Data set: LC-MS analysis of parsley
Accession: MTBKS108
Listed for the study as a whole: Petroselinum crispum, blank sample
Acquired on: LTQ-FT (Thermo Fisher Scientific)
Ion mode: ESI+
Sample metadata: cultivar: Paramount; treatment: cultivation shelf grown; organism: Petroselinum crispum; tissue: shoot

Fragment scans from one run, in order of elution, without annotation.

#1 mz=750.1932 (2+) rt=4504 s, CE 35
351.379 5
567.932 6
588.698 4
589.418 5
605.151 8
607.045 100
616.339 4
630.291 8
637.676 4
673.494 7
674.949 7
690.810 5
715.502 8
727.353 6
732.567 14
733.552 6
741.490 4
862.610 5

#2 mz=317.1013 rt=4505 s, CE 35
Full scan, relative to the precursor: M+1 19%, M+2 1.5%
231.002 10
232.146 9
233.060 100

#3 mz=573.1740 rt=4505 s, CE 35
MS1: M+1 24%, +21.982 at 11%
202.133 2
203.022 27
269.063 4
287.173 100
371.236 10
489.191 8
555.268 10

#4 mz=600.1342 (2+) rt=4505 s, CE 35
457.056 100
457.769 3

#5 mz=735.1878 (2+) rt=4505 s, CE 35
418.316 25
425.306 75
430.995 25
453.174 52
493.845 30
502.600 25
523.458 29
551.299 56
577.242 41
592.321 52
593.545 38
651.544 33
661.365 38
691.430 30
698.003 25
716.416 32
717.330 100
743.284 46

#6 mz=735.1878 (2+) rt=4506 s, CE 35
592.263 100

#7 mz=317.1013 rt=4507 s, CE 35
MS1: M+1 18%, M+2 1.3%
231.073 9
232.101 8
233.040 100

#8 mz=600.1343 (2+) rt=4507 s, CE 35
457.082 100
457.733 5
477.282 4

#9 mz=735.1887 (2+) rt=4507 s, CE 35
418.040 34
425.103 46
450.084 34
488.215 43
507.271 38
523.514 61
532.841 60
551.476 38
560.545 84
592.267 70
637.174 41
639.471 42
644.047 40
649.518 77
661.579 73
690.777 37
716.840 82
717.570 100

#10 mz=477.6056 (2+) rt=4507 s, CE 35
287.205 5
334.128 8
335.295 8
336.217 3
440.672 2
457.021 100
459.223 17
460.287 3
465.762 6
468.178 2

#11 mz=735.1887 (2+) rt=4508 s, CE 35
592.151 100
592.772 24
717.454 2

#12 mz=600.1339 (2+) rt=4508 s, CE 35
457.040 100
457.717 5
477.131 4

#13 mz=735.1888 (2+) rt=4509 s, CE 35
592.264 100

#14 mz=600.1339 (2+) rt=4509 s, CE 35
457.306 100
477.108 2

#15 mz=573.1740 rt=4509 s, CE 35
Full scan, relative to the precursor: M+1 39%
203.012 26
204.015 4
269.085 4
287.124 100
288.145 16
371.154 11
372.297 2
489.166 6
490.229 2
555.246 5
556.249 3

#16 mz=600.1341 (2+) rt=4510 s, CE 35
457.300 100
477.097 3

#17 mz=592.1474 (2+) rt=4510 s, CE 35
287.163 4
306.179 3
407.078 2
449.159 100
449.826 29
458.098 24
459.058 6
459.665 4
460.367 4
469.440 7
611.250 2

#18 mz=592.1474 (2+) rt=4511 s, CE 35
287.157 2
449.344 100
450.310 5
458.371 21
459.593 5
469.465 6

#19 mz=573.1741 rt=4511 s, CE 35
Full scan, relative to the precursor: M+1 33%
202.122 2
203.038 28
203.981 4
269.069 4
287.131 100
288.142 16
371.131 11
489.196 5
490.307 2
555.192 4
556.185 3

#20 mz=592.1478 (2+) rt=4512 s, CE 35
287.199 3
449.306 100
457.720 8
458.544 19
459.791 3
469.269 4

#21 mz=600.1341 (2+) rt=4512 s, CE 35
457.291 100
477.106 2

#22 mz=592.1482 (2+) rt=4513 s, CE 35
287.187 3
306.139 2
449.312 100
457.888 15
458.796 10
459.756 4
469.589 4

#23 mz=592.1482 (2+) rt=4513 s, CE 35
449.355 100
450.215 5
458.098 14
458.989 10
459.977 3
469.354 3

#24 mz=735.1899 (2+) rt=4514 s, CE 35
592.514 100

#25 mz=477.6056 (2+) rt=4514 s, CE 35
334.191 6
335.347 3
457.188 100

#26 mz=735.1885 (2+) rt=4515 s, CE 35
592.502 100

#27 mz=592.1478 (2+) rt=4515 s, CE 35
287.223 3
449.203 100
449.822 46
457.777 13
458.393 12
459.070 10
460.008 7
469.527 5

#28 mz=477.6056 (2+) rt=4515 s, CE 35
457.117 100
457.781 4

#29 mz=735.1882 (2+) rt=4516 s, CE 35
592.542 100

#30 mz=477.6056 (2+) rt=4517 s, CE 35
457.183 100
